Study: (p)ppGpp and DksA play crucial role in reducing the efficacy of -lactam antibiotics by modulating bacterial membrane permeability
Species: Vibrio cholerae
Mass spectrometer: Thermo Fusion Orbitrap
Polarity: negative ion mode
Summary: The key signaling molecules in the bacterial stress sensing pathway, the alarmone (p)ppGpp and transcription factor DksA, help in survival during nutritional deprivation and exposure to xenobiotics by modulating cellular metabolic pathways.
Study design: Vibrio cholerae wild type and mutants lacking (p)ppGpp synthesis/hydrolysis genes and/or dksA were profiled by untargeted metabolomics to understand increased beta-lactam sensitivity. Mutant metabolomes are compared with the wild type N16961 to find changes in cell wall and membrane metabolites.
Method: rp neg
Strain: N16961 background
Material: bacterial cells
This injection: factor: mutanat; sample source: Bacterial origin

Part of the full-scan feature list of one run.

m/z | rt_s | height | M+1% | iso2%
511.792 | 375 | 4.2e3 | - | -
267.010 | 375 | 3.8e3 | - | -
107.994 | 375 | 3.2e3 | - | -
198.923 | 375 | 2.5e3 | - | -
321.904 | 377 | 3.1e3 | - | -
240.903 | 377 | 2.9e3 | - | -
172.098 | 379 | 5.1e3 | - | -
181.977 | 379 | 4.5e3 | - | -
279.867 | 379 | 4.3e3 | - | -
528.843 | 379 | 4.1e3 | - | -
316.875 | 379 | 3.8e3 | - | -
111.009 | 379 | 3.5e3 | - | -
424.912 | 379 | 3.2e3 | - | -
415.220 | 380 | 1.7e4 | - | -
289.886 | 380 | 6.8e3 | - | -
547.857 | 380 | 3.7e3 | 123 | -
420.841 | 380 | 3.5e3 | - | -
254.927 | 380 | 2.7e3 | - | -
616.687 | 382 | 1.4e4 | - | -
136.863 | 382 | 5.8e3 | - | -
505.198 | 384 | 3.8e4 | - | -
114.990 | 384 | 7.9e3 | - | -
281.854 | 384 | 4.2e3 | - | -
289.934 | 384 | 3.8e3 | - | -
187.874 | 384 | 3.3e3 | - | -
206.922 | 384 | 3.1e3 | - | -
678.096 | 386 | 5.7e3 | - | -
174.828 | 386 | 5.5e3 | - | -
270.971 | 386 | 4.4e3 | - | -
224.909 | 386 | 4.2e3 | - | -
250.145 | 386 | 4.0e3 | - | -
728.229 | 386 | 3.8e3 | - | -
284.925 | 386 | 3.2e3 | - | -
524.849 | 386 | 2.7e3 | - | -
152.978 | 387 | 1.8e4 | - | -
219.952 | 387 | 7.7e3 | - | -
172.832 | 387 | 5.9e3 | - | -
464.879 | 387 | 3.4e3 | - | -
475.837 | 387 | 2.7e3 | - | -
663.303 | 389 | 3.8e4 | - | -
415.535 | 389 | 1.8e4 | - | -
832.077 | 389 | 1.6e4 | - | -
142.975 | 389 | 3.4e3 | - | -
130.979 | 389 | 2.9e3 | - | -
398.887 | 389 | 2.7e3 | - | -
121.029 | 391 | 3.6e4 | - | -
91.014 | 391 | 1.3e4 | - | -
299.931 | 391 | 4.2e3 | - | -
164.947 | 391 | 3.9e3 | - | -
195.968 | 391 | 3.8e3 | - | -
307.856 | 391 | 3.2e3 | - | -
148.939 | 391 | 3.1e3 | - | -
365.889 | 391 | 3.1e3 | - | -
136.863 | 393 | 5.3e3 | - | -
234.912 | 393 | 5.3e3 | - | -
136.910 | 393 | 5.0e3 | - | -
376.904 | 393 | 4.3e3 | - | -
262.912 | 393 | 3.8e3 | - | -
269.845 | 393 | 3.8e3 | - | -
203.886 | 393 | 3.7e3 | - | -
403.879 | 393 | 3.1e3 | - | -
357.873 | 393 | 3.0e3 | - | -
139.040 | 393 | 2.9e3 | - | -
101.024 | 395 | 3.7e4 | - | -
358.199 | 395 | 1.7e4 | - | -
91.055 | 395 | 5.5e3 | - | -
151.040 | 395 | 3.2e3 | - | -
201.113 | 395 | 2.6e3 | - | -
545.067 | 396 | 8.9e3 | - | -
400.149 | 396 | 6.3e3 | - | -
428.872 | 396 | 4.7e3 | - | -
146.983 | 396 | 3.8e3 | - | -
163.040 | 398 | 2.2e4 | - | -
178.949 | 398 | 9.1e3 | - | -
90.773 | 398 | 7.1e3 | - | -
598.854 | 398 | 6.2e3 | - | -
438.874 | 398 | 4.5e3 | - | -
315.878 | 398 | 4.3e3 | - | -
595.860 | 398 | 4.0e3 | - | -
141.056 | 400 | 2.1e4 | - | -
349.912 | 400 | 6.3e3 | - | -
169.087 | 400 | 4.2e3 | - | -
200.998 | 400 | 3.4e3 | - | -
330.204 | 402 | 1.4e4 | - | -
507.876 | 402 | 6.1e3 | - | -
272.912 | 402 | 5.0e3 | - | -
198.936 | 402 | 4.9e3 | - | -
435.906 | 402 | 4.7e3 | - | -
88.988 | 402 | 3.6e3 | - | -
269.212 | 402 | 3.2e3 | - | -
91.055 | 402 | 3.1e3 | - | -
191.020 | 402 | 2.9e3 | - | -
199.098 | 403 | 6.8e3 | - | -
556.299 | 405 | 3.7e4 | - | -
159.066 | 405 | 3.4e4 | - | -
472.242 | 405 | 2.3e4 | - | -
311.159 | 405 | 1.9e4 | - | -
390.170 | 405 | 1.0e4 | - | -
362.172 | 405 | 9.1e3 | - | -
114.990 | 405 | 8.9e3 | - | -
438.584 | 405 | 5.4e3 | - | -
184.916 | 405 | 5.0e3 | - | -
73.029 | 405 | 5.0e3 | - | -
159.986 | 405 | 4.4e3 | - | -
112.023 | 405 | 3.4e3 | - | -
140.035 | 405 | 3.1e3 | - | -
286.177 | 407 | 1.1e4 | - | -
225.927 | 407 | 1.0e4 | - | -
119.907 | 407 | 4.4e3 | - | -
289.934 | 407 | 4.1e3 | - | -
390.204 | 409 | 2.2e4 | - | -
91.014 | 409 | 1.6e4 | - | -
476.874 | 409 | 5.5e3 | - | -
222.950 | 409 | 3.7e3 | - | -
396.921 | 409 | 3.5e3 | - | -
126.979 | 410 | 4.2e3 | - | -
349.013 | 410 | 3.6e3 | - | -
124.040 | 410 | 3.6e3 | - | -
163.929 | 410 | 3.2e3 | - | -
74.025 | 410 | 2.9e3 | - | -
596.667 | 410 | 2.8e3 | - | -
381.868 | 412 | 4.3e3 | - | -
413.881 | 412 | 3.7e3 | - | -
128.959 | 414 | 2.7e4 | - | -
157.051 | 414 | 1.4e4 | - | -
770.867 | 414 | 1.4e4 | - | -
316.875 | 414 | 5.1e3 | - | -
174.829 | 414 | 4.8e3 | - | -
324.881 | 414 | 4.3e3 | - | -
330.899 | 414 | 3.4e3 | - | -
344.183 | 416 | 1.8e4 | - | -
655.379 | 416 | 1.3e4 | - | -
326.209 | 416 | 9.4e3 | - | -
211.918 | 416 | 8.9e3 | - | -
392.869 | 416 | 5.4e3 | - | -
526.289 | 416 | 5.3e3 | - | -
230.900 | 416 | 3.4e3 | - | -
177.957 | 418 | 1.4e4 | - | -
547.857 | 418 | 4.9e3 | - | -
401.853 | 418 | 4.5e3 | - | -
536.885 | 418 | 3.8e3 | - | -
475.837 | 418 | 3.5e3 | - | -
169.051 | 418 | 3.3e3 | - | -
516.268 | 421 | 3.1e4 | - | -
172.830 | 421 | 1.4e4 | - | -
411.881 | 421 | 1.0e4 | - | -
174.829 | 421 | 5.1e3 | - | -
155.071 | 421 | 4.8e3 | - | -
126.881 | 421 | 4.4e3 | - | -
270.971 | 421 | 4.3e3 | - | -
461.881 | 421 | 4.0e3 | - | -
280.938 | 423 | 8.0e3 | - | -
164.947 | 423 | 3.0e3 | - | -
165.019 | 425 | 2.5e4 | - | -
208.937 | 425 | 1.7e4 | - | -
154.014 | 425 | 1.4e4 | - | -
468.897 | 425 | 6.2e3 | - | -
233.861 | 425 | 5.7e3 | - | -
268.986 | 425 | 5.3e3 | - | -
133.014 | 425 | 4.3e3 | - | -
76.988 | 425 | 4.1e3 | - | -
223.840 | 425 | 4.0e3 | - | -
435.906 | 425 | 3.4e3 | - | -
334.880 | 425 | 2.8e3 | - | -
464.879 | 425 | 2.7e3 | - | -
364.878 | 426 | 3.7e3 | - | -
622.878 | 426 | 3.5e3 | - | -
330.204 | 428 | 3.7e4 | - | -
148.970 | 428 | 2.1e4 | - | -
541.300 | 428 | 1.3e4 | - | -
193.035 | 428 | 5.4e3 | - | -
174.829 | 428 | 4.6e3 | - | -
217.952 | 428 | 4.2e3 | - | -
415.220 | 428 | 4.2e3 | - | -
177.040 | 428 | 3.1e3 | - | -
401.241 | 430 | 3.6e4 | - | -
207.012 | 430 | 2.9e4 | - | -
201.889 | 430 | 4.7e3 | - | -
185.911 | 430 | 3.7e3 | - | -
325.901 | 430 | 3.4e3 | - | -
91.014 | 432 | 1.3e4 | - | -
228.903 | 432 | 6.1e3 | - | -
91.235 | 432 | 5.5e3 | - | -
127.001 | 432 | 4.0e3 | - | -
168.989 | 433 | 2.6e4 | - | -
448.168 | 433 | 1.8e4 | - | -
212.979 | 433 | 1.4e4 | - | -
171.103 | 433 | 5.1e3 | - | -
398.887 | 433 | 4.6e3 | - | -
511.792 | 433 | 3.8e3 | - | -
492.899 | 433 | 3.6e3 | - | -
173.118 | 435 | 4.0e3 | - | -
224.909 | 435 | 2.7e3 | - | -
131.071 | 437 | 3.8e4 | - | -
140.986 | 437 | 1.7e4 | - | -
114.990 | 437 | 9.2e3 | - | -
429.236 | 437 | 7.1e3 | - | -
174.829 | 437 | 5.0e3 | - | -
126.979 | 437 | 4.9e3 | - | -
320.887 | 437 | 4.7e3 | - | -
111.009 | 437 | 4.0e3 | - | -
167.035 | 439 | 1.2e4 | - | -
187.061 | 439 | 4.8e3 | - | -
595.859 | 439 | 4.7e3 | - | -
210.950 | 439 | 4.0e3 | - | -
444.891 | 439 | 3.0e3 | - | -
378.167 | 441 | 1.1e4 | - | -
417.900 | 441 | 4.9e3 | - | -
229.937 | 441 | 4.5e3 | - | -
321.905 | 441 | 4.2e3 | - | -
589.843 | 441 | 4.0e3 | - | -
98.939 | 441 | 3.4e3 | - | -
175.959 | 442 | 1.5e4 | - | -
508.877 | 442 | 5.5e3 | - | -
299.931 | 442 | 3.9e3 | - | -
250.145 | 442 | 3.6e3 | - | -
127.076 | 442 | 3.3e3 | - | -
884.511 | 444 | 3.3e4 | 43 | -
233.155 | 444 | 1.2e4 | - | -
383.865 | 444 | 3.9e3 | - | -
76.988 | 444 | 3.7e3 | - | -
181.976 | 444 | 3.6e3 | - | -
328.224 | 446 | 2.3e4 | - | -
400.910 | 446 | 6.3e3 | - | -
260.005 | 446 | 5.9e3 | - | -
234.984 | 446 | 5.0e3 | - | -
296.951 | 446 | 4.4e3 | - | -
385.874 | 446 | 3.4e3 | - | -
629.316 | 448 | 3.2e4 | - | -
186.114 | 448 | 2.0e4 | - | -
90.995 | 448 | 1.4e4 | - | -
330.204 | 448 | 1.2e4 | - | -
204.957 | 448 | 1.0e4 | - | -
201.113 | 448 | 3.6e3 | - | -
406.162 | 449 | 6.4e3 | - | -
617.225 | 449 | 3.4e3 | - | -
154.974 | 451 | 2.6e4 | - | -
300.193 | 451 | 1.6e4 | - | -
479.869 | 451 | 5.8e3 | - | -
174.829 | 451 | 5.4e3 | - | -
438.874 | 451 | 4.8e3 | - | -
171.103 | 451 | 4.4e3 | - | -
371.230 | 453 | 7.7e3 | - | -
162.940 | 453 | 5.6e3 | - | -
267.010 | 453 | 4.9e3 | - | -
230.900 | 453 | 4.8e3 | - | -
200.998 | 453 | 4.7e3 | - | -
159.103 | 453 | 4.3e3 | - | -
172.868 | 453 | 4.3e3 | - | -
570.315 | 455 | 3.2e4 | - | -
693.260 | 455 | 2.6e4 | - | -
470.335 | 455 | 9.1e3 | - | -
179.035 | 455 | 8.4e3 | - | -
91.235 | 455 | 5.0e3 | - | -
222.950 | 455 | 3.8e3 | - | -
159.982 | 455 | 3.5e3 | - | -
524.627 | 455 | 3.4e3 | - | -
197.963 | 457 | 3.3e4 | - | -
340.224 | 457 | 1.3e4 | - | -
941.456 | 457 | 9.4e3 | - | -
364.878 | 457 | 5.8e3 | - | -
173.118 | 457 | 4.4e3 | - | -
264.992 | 458 | 7.1e3 | - | -
245.984 | 458 | 6.2e3 | - | -
791.363 | 458 | 5.4e3 | - | -
114.019 | 458 | 4.6e3 | - | -
402.985 | 458 | 4.5e3 | - | -
217.952 | 458 | 3.7e3 | - | -
142.996 | 460 | 5.2e3 | - | -
119.907 | 460 | 4.9e3 | - | -
236.927 | 460 | 3.5e3 | - | -
260.060 | 462 | 2.7e4 | - | -
342.240 | 462 | 1.0e4 | - | -
599.871 | 462 | 9.4e3 | - | -
233.861 | 462 | 5.5e3 | - | -
150.999 | 462 | 5.3e3 | - | -
283.021 | 462 | 5.2e3 | - | -
525.867 | 462 | 4.5e3 | - | -
188.933 | 462 | 4.4e3 | - | -
182.989 | 464 | 3.5e4 | - | -
191.014 | 464 | 1.1e4 | - | -
233.002 | 464 | 1.0e4 | - | -
285.001 | 464 | 1.0e4 | - | -
162.999 | 464 | 9.8e3 | - | -
214.953 | 464 | 7.4e3 | - | -
248.999 | 464 | 4.2e3 | - | -
219.031 | 465 | 1.2e4 | - | -
218.982 | 465 | 4.8e3 | - | -
271.021 | 465 | 4.4e3 | - | -
461.881 | 465 | 4.2e3 | - | -
201.889 | 465 | 4.0e3 | - | -
358.199 | 467 | 3.3e4 | - | -
195.064 | 467 | 1.6e4 | - | -
231.944 | 467 | 1.5e4 | - | -
228.994 | 467 | 1.2e4 | - | -
146.983 | 467 | 5.3e3 | - | -
544.862 | 467 | 5.2e3 | - | -
200.998 | 467 | 5.1e3 | - | -
417.900 | 467 | 4.9e3 | - | -
138.020 | 469 | 2.4e4 | - | -
157.087 | 469 | 1.4e4 | - | -
188.998 | 469 | 1.1e4 | - | -
199.043 | 469 | 7.5e3 | - | -
290.971 | 469 | 5.8e3 | - | -
315.878 | 469 | 5.3e3 | - | -
229.010 | 469 | 5.0e3 | - | -
342.897 | 469 | 4.3e3 | - | -
616.310 | 471 | 3.2e4 | - | -
372.214 | 472 | 2.6e4 | - | -
196.984 | 472 | 1.3e4 | - | -
169.087 | 472 | 6.3e3 | - | -
424.912 | 472 | 5.7e3 | - | -
277.991 | 472 | 5.1e3 | - | -
261.000 | 472 | 4.9e3 | - | -
127.076 | 474 | 1.2e4 | - | -
200.998 | 474 | 5.8e3 | - | -
536.884 | 474 | 4.3e3 | - | -
199.000 | 476 | 1.8e4 | - | -
168.030 | 476 | 1.0e4 | - | -
155.010 | 476 | 7.5e3 | - | -
325.988 | 476 | 6.1e3 | - | -
222.984 | 476 | 5.6e3 | - | -
174.829 | 476 | 5.2e3 | - | -
155.071 | 476 | 4.2e3 | - | -
245.989 | 478 | 7.4e3 | - | -
657.711 | 478 | 7.4e3 | - | -
530.867 | 478 | 6.0e3 | - | -
128.950 | 478 | 5.1e3 | - | -
356.924 | 478 | 4.0e3 | - | -
269.103 | 480 | 2.4e4 | - | -
242.990 | 480 | 1.0e4 | - | -
90.995 | 480 | 6.6e3 | - | -
118.992 | 480 | 5.8e3 | - | -
372.994 | 480 | 4.9e3 | - | -
235.020 | 480 | 4.6e3 | - | -
432.866 | 480 | 4.4e3 | - | -
282.941 | 481 | 1.0e4 | - | -
193.009 | 481 | 9.4e3 | - | -
480.886 | 481 | 6.9e3 | - | -
267.010 | 481 | 5.3e3 | - | -
201.113 | 481 | 5.2e3 | - | -
90.773 | 481 | 4.3e3 | - | -
304.914 | 483 | 1.1e4 | - | -
185.082 | 483 | 9.3e3 | - | -
224.999 | 483 | 8.4e3 | - | -
332.922 | 483 | 7.8e3 | - | -
548.874 | 483 | 5.6e3 | - | -
180.992 | 483 | 3.8e3 | - | -
236.979 | 485 | 1.7e4 | - | -
152.997 | 485 | 1.7e4 | - | -
216.993 | 485 | 1.3e4 | - | -
289.012 | 485 | 1.3e4 | - | -
173.003 | 485 | 1.1e4 | - | -
375.985 | 485 | 7.2e3 | - | -
228.964 | 485 | 7.1e3 | - | -
286.996 | 487 | 2.2e4 | - | -
548.200 | 487 | 1.9e4 | - | -
153.056 | 487 | 1.6e4 | - | -
221.004 | 487 | 1.2e4 | - | -
205.029 | 487 | 6.5e3 | - | -
249.905 | 487 | 6.3e3 | - | -
362.875 | 487 | 6.0e3 | - | -
186.982 | 487 | 4.2e3 | - | -
333.111 | 488 | 3.4e4 | - | -
223.020 | 488 | 1.9e4 | - | -
507.186 | 488 | 1.5e4 | - | -
183.005 | 488 | 1.5e4 | - | -
269.006 | 488 | 9.2e3 | - | -
317.893 | 488 | 8.4e3 | - | -
172.958 | 488 | 7.2e3 | - | -
272.912 | 488 | 5.9e3 | - | -
175.969 | 490 | 1.9e4 | - | -
91.014 | 490 | 1.8e4 | - | -
230.987 | 490 | 1.7e4 | - | -
287.033 | 490 | 1.6e4 | - | -
90.993 | 490 | 1.3e4 | - | -
166.924 | 490 | 9.7e3 | - | -
361.970 | 490 | 6.8e3 | - | -
382.999 | 490 | 6.4e3 | - | -
284.997 | 490 | 5.6e3 | - | -
211.000 | 492 | 2.6e4 | - | -
486.903 | 492 | 1.0e4 | - | -
363.029 | 492 | 7.8e3 | - | -
198.923 | 492 | 6.2e3 | - | -
544.862 | 492 | 4.5e3 | - | -
292.006 | 494 | 1.3e4 | - | -
114.990 | 494 | 9.4e3 | - | -
257.006 | 494 | 9.3e3 | - | -
159.007 | 494 | 8.6e3 | - | -
237.036 | 494 | 8.2e3 | - | -
187.934 | 494 | 8.0e3 | - | -
331.023 | 494 | 7.6e3 | - | -
248.979 | 494 | 7.6e3 | - | -
344.911 | 494 | 7.3e3 | - | -
275.016 | 494 | 6.8e3 | - | -
299.016 | 494 | 5.7e3 | - | -
400.910 | 494 | 5.5e3 | - | -
427.005 | 494 | 4.4e3 | - | -
271.001 | 496 | 2.6e4 | - | -
334.998 | 496 | 1.9e4 | - | -
